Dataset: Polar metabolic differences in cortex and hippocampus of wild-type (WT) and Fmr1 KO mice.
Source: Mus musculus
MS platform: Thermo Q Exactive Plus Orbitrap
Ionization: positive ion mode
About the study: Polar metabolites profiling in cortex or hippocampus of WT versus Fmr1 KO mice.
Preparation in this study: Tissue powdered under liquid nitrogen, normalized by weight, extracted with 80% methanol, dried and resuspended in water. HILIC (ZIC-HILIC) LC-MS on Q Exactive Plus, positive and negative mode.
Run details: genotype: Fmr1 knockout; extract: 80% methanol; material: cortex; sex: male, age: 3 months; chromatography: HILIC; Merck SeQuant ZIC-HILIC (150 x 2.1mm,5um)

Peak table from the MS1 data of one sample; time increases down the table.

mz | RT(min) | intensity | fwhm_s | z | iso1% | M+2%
265.216 | 1.90 | 8.2e4 | 13 | - | - | -
217.159 | 1.90 | 7.9e4 | 15 | - | - | -
373.179 | 1.90 | 7.8e4 | 13 | - | - | -
229.143 | 1.90 | 7.8e4 | 10 | - | - | -
253.180 | 1.90 | 7.3e4 | 20 | - | - | -
785.310 | 1.90 | 7.3e4 | 9 | - | - | -
267.195 | 1.90 | 7.2e4 | 16 | - | - | -
128.071 | 1.90 | 7.0e4 | 28 | - | - | -
119.086 | 1.92 | 5.5e5 | 115 | - | - | -
301.216 | 1.92 | 2.5e5 | 19 | - | - | -
237.170 | 1.92 | 2.1e5 | 10 | - | - | -
139.112 | 1.92 | 2.0e5 | 20 | - | - | -
137.096 | 1.92 | 1.8e5 | 19 | - | - | -
183.102 | 1.92 | 1.5e5 | 16 | - | - | -
81.070 | 1.92 | 1.5e5 | 23 | - | - | -
235.169 | 1.92 | 1.4e5 | 22 | - | - | -
105.954 | 1.92 | 1.3e5 | 10 | - | - | -
125.096 | 1.92 | 1.2e5 | 26 | - | - | -
207.138 | 1.92 | 1.1e5 | 23 | - | - | -
213.138 | 1.92 | 1.1e5 | 15 | - | - | -
175.112 | 1.92 | 1.1e5 | 26 | - | - | -
83.086 | 1.92 | 8.7e4 | 26 | - | - | -
131.118 | 1.92 | 7.0e4 | 15 | - | - | -
874.783 | 1.92 | 6.5e4 | 23 | - | - | -
476.306 | 1.92 | 6.3e4 | 10 | - | - | -
319.227 | 1.94 | 3.6e5 | 12 | - | - | -
95.086 | 1.94 | 3.0e5 | 23 | - | - | -
337.237 | 1.94 | 2.7e5 | 13 | - | - | -
105.070 | 1.94 | 2.0e5 | 23 | - | - | -
850.785 | 1.94 | 1.8e5 | 51 | 1 | 58 | -
328.233 | 1.94 | 1.8e5 | 9 | - | - | -
370.295 | 1.94 | 1.8e5 | 16 | - | - | -
155.107 | 1.94 | 1.7e5 | 17 | - | - | -
731.408 | 1.94 | 1.7e5 | 10 | 1 | 54 | -
234.077 | 1.94 | 1.5e5 | 10 | - | - | -
416.373 | 1.94 | 1.2e5 | 10 | - | - | -
216.196 | 1.94 | 1.1e5 | 10 | - | - | -
274.274 | 1.94 | 1.1e5 | 25 | - | - | -
432.280 | 1.94 | 1.0e5 | 9 | - | - | -
223.133 | 1.94 | 1.0e5 | 16 | - | - | -
125.060 | 1.94 | 9.6e4 | 13 | - | - | -
240.232 | 1.94 | 9.2e4 | 17 | - | - | -
144.138 | 1.94 | 9.0e4 | 20 | - | - | -
284.207 | 1.94 | 8.4e4 | 7 | - | - | -
181.159 | 1.94 | 8.0e4 | 10 | - | - | -
151.075 | 1.94 | 8.0e4 | 36 | - | - | -
225.112 | 1.94 | 7.4e4 | 15 | - | - | -
530.529 | 1.97 | 4.4e5 | 7 | - | - | -
118.065 | 1.97 | 2.9e5 | 26 | - | - | -
198.185 | 1.97 | 2.7e5 | 9 | - | - | -
156.158 | 1.97 | 2.6e5 | 9 | - | - | -
409.271 | 1.97 | 2.5e5 | 7 | - | - | -
131.064 | 1.97 | 2.4e5 | 6 | - | - | -
388.254 | 1.97 | 2.2e5 | 9 | - | - | -
343.295 | 1.97 | 2.1e5 | 15 | - | - | -
198.128 | 1.97 | 2.0e5 | 6 | - | - | -
180.175 | 1.97 | 1.9e5 | 6 | - | - | -
193.122 | 1.97 | 1.9e5 | 25 | - | - | -
297.191 | 1.97 | 1.7e5 | 7 | - | - | -
314.217 | 1.97 | 1.6e5 | 7 | - | - | -
182.190 | 1.97 | 1.5e5 | 17 | - | - | -
208.170 | 1.97 | 1.5e5 | 7 | - | - | -
305.153 | 1.97 | 1.5e5 | 6 | - | - | -
165.091 | 1.97 | 1.4e5 | 20 | - | - | -
342.264 | 1.97 | 1.3e5 | 12 | - | - | -
213.148 | 1.97 | 1.3e5 | 15 | - | - | -
167.107 | 1.97 | 1.2e5 | 25 | - | - | -
267.159 | 1.97 | 1.2e5 | 20 | - | - | -
117.070 | 1.97 | 1.1e5 | 22 | - | - | -
203.107 | 1.97 | 1.1e5 | 20 | - | - | -
197.117 | 1.97 | 8.4e4 | 13 | - | - | -
926.813 | 1.97 | 7.4e4 | 28 | - | - | -
257.222 | 1.97 | 7.3e4 | 9 | - | - | -
181.086 | 1.97 | 6.8e4 | 15 | - | - | -
227.164 | 1.97 | 6.3e4 | 10 | - | - | -
344.228 | 1.99 | 2.4e5 | 7 | - | - | -
247.111 | 1.99 | 2.0e5 | 6 | - | - | -
526.258 | 1.99 | 1.9e5 | 7 | - | - | -
187.144 | 1.99 | 1.2e5 | 19 | - | - | -
876.800 | 1.99 | 1.1e5 | 58 | 1 | 57 | -
328.248 | 1.99 | 8.8e4 | 10 | - | - | -
189.164 | 1.99 | 7.1e4 | 9 | - | - | -
253.164 | 2.02 | 5.1e5 | 7 | - | - | -
316.248 | 2.02 | 4.6e5 | 10 | 1 | 18 | -
212.165 | 2.02 | 4.3e5 | 7 | - | - | -
353.232 | 2.02 | 4.1e5 | 7 | - | - | -
948.330 | 2.02 | 3.4e5 | 9 | 1 | 48 | -
549.544 | 2.02 | 1.8e5 | 10 | - | - | -
245.186 | 2.02 | 1.3e5 | 6 | - | - | -
247.133 | 2.02 | 1.1e5 | 17 | - | - | -
342.239 | 2.02 | 1.1e5 | 6 | - | - | -
265.143 | 2.02 | 1.0e5 | 17 | - | - | -
333.206 | 2.02 | 1.0e5 | 17 | - | - | -
184.170 | 2.02 | 9.7e4 | 9 | - | - | -
137.060 | 2.02 | 9.5e4 | 20 | - | - | -
231.138 | 2.02 | 9.3e4 | 19 | - | - | -
209.138 | 2.04 | 5.4e5 | 7 | - | - | -
275.142 | 2.04 | 4.3e5 | 6 | - | - | -
121.029 | 2.04 | 4.1e5 | 7 | - | - | -
198.149 | 2.04 | 4.1e5 | 7 | - | - | -
318.181 | 2.04 | 3.8e5 | 10 | - | - | -
231.170 | 2.04 | 3.6e5 | 9 | - | - | -
216.069 | 2.04 | 3.5e5 | 6 | - | - | -
204.069 | 2.04 | 3.3e5 | 6 | - | - | -
566.551 | 2.04 | 3.1e5 | 7 | - | - | -
283.175 | 2.04 | 3.0e5 | 7 | - | - | -
659.240 | 2.04 | 2.8e5 | 7 | - | - | -
300.202 | 2.04 | 2.8e5 | 7 | - | - | -
332.164 | 2.04 | 2.7e5 | 6 | - | - | -
172.133 | 2.04 | 2.7e5 | 17 | - | - | -
144.066 | 2.04 | 2.5e5 | 7 | - | - | -
205.064 | 2.04 | 2.3e5 | 7 | - | - | -
245.138 | 2.04 | 2.2e5 | 7 | - | - | -
209.117 | 2.04 | 2.1e5 | 16 | - | - | -
133.086 | 2.04 | 2.1e5 | 20 | - | - | -
331.132 | 2.04 | 2.0e5 | 6 | - | - | -
316.103 | 2.04 | 1.8e5 | 6 | - | - | -
227.128 | 2.04 | 1.8e5 | 19 | - | - | -
314.232 | 2.04 | 1.7e5 | 7 | - | - | -
360.274 | 2.04 | 1.7e5 | 7 | - | - | -
132.012 | 2.04 | 1.7e5 | 16 | - | - | -
191.107 | 2.04 | 1.6e5 | 16 | - | - | -
583.198 | 2.04 | 1.5e5 | 6 | - | - | -
256.081 | 2.04 | 1.4e5 | 6 | - | - | -
151.039 | 2.04 | 1.4e5 | 7 | - | - | -
264.268 | 2.04 | 1.4e5 | 33 | - | - | -
328.223 | 2.04 | 1.4e5 | 6 | - | - | -
249.148 | 2.04 | 1.2e5 | 19 | - | - | -
93.070 | 2.04 | 1.2e5 | 25 | - | - | -
822.750 | 2.04 | 1.2e5 | 9 | - | - | -
824.769 | 2.04 | 1.1e5 | 54 | - | - | -
189.033 | 2.04 | 1.1e5 | 9 | - | - | -
710.592 | 2.04 | 1.1e5 | 6 | - | - | -
122.027 | 2.04 | 1.1e5 | 16 | - | - | -
207.102 | 2.04 | 9.7e4 | 15 | - | - | -
153.127 | 2.04 | 9.6e4 | 22 | - | - | -
215.128 | 2.04 | 9.1e4 | 15 | - | - | -
213.112 | 2.04 | 8.7e4 | 22 | - | - | -
174.149 | 2.04 | 7.6e4 | 13 | - | - | -
462.190 | 2.07 | 5.1e5 | 6 | 1 | 24 | -
120.081 | 2.07 | 3.7e5 | 7 | - | - | -
179.049 | 2.07 | 3.5e5 | 7 | - | - | -
478.222 | 2.07 | 2.3e5 | 6 | - | - | -
332.243 | 2.07 | 2.2e5 | 7 | - | - | -
213.123 | 2.07 | 1.7e5 | 10 | - | - | -
423.260 | 2.07 | 1.7e5 | 9 | - | - | -
522.293 | 2.07 | 1.7e5 | 6 | - | - | -
326.207 | 2.07 | 1.7e5 | 38 | - | - | -
166.086 | 2.07 | 1.7e5 | 32 | - | - | -
228.123 | 2.07 | 1.4e5 | 16 | - | - | -
381.188 | 2.07 | 1.4e5 | 9 | - | - | -
613.077 | 2.07 | 1.2e5 | 7 | - | - | -
158.118 | 2.07 | 1.2e5 | 17 | - | - | -
286.201 | 2.07 | 1.0e5 | 6 | - | - | -
700.659 | 2.07 | 1.0e5 | 7 | - | - | -
710.695 | 2.07 | 8.6e4 | 9 | - | - | -
700.515 | 2.07 | 7.8e4 | 6 | - | - | -
177.112 | 2.07 | 7.3e4 | 22 | - | - | -
330.228 | 2.07 | 6.4e4 | 10 | - | - | -
436.211 | 2.09 | 1.2e5 | 10 | - | - | -
884.802 | 2.09 | 1.1e5 | 9 | - | - | -
652.345 | 2.09 | 9.9e4 | 10 | - | - | -
679.882 | 2.11 | 1.8e5 | 10 | - | - | -
744.632 | 2.11 | 1.5e5 | 9 | - | - | -
744.489 | 2.11 | 1.0e5 | 12 | - | - | -
822.434 | 2.11 | 9.3e4 | 9 | - | - | -
679.968 | 2.11 | 8.8e4 | 10 | - | - | -
884.588 | 2.11 | 8.2e4 | 7 | - | - | -
201.160 | 2.11 | 6.8e4 | 31 | - | - | -
308.091 | 2.14 | 2.0e5 | 23 | - | - | -
257.149 | 2.14 | 5.4e4 | 42 | - | - | -
212.091 | 2.16 | 2.4e5 | 10 | - | - | -
744.679 | 2.16 | 1.3e5 | 15 | - | - | -
156.102 | 2.16 | 9.3e4 | 57 | - | - | -
174.112 | 2.16 | 8.7e4 | 28 | - | - | -
198.113 | 2.16 | 4.4e4 | 7 | - | - | -
231.043 | 2.19 | 2.5e5 | 26 | - | - | -
680.014 | 2.19 | 1.7e5 | 7 | - | - | -
186.112 | 2.19 | 1.6e5 | 35 | - | - | -
744.728 | 2.19 | 1.6e5 | 12 | - | - | -
212.085 | 2.19 | 1.5e5 | 41 | - | - | -
149.074 | 2.19 | 1.3e5 | 23 | - | - | -
214.099 | 2.19 | 1.1e5 | 44 | - | - | -
213.094 | 2.19 | 9.1e4 | 60 | - | - | -
142.123 | 2.19 | 8.2e4 | 54 | - | - | -
710.922 | 2.19 | 7.4e4 | 7 | - | - | -
304.212 | 2.19 | 7.2e4 | 28 | - | - | -
782.568 | 2.19 | 6.9e4 | 22 | - | - | -
235.080 | 2.19 | 5.8e4 | 45 | - | - | -
232.191 | 2.21 | 2.8e5 | 60 | - | - | -
681.950 | 2.21 | 1.4e5 | 16 | - | - | -
217.154 | 2.21 | 8.3e4 | 22 | - | - | -
900.799 | 2.21 | 7.1e4 | 22 | - | - | -
118.082 | 2.21 | 6.2e4 | 39 | - | - | -
187.096 | 2.21 | 5.7e4 | 39 | - | - | -
202.053 | 2.21 | 5.6e4 | 28 | - | - | -
190.053 | 2.21 | 5.3e4 | 23 | - | - | -
155.118 | 2.21 | 5.1e4 | 12 | - | - | -
137.060 | 2.21 | 4.6e4 | 38 | - | - | -
193.095 | 2.23 | 7.3e4 | 39 | - | - | -
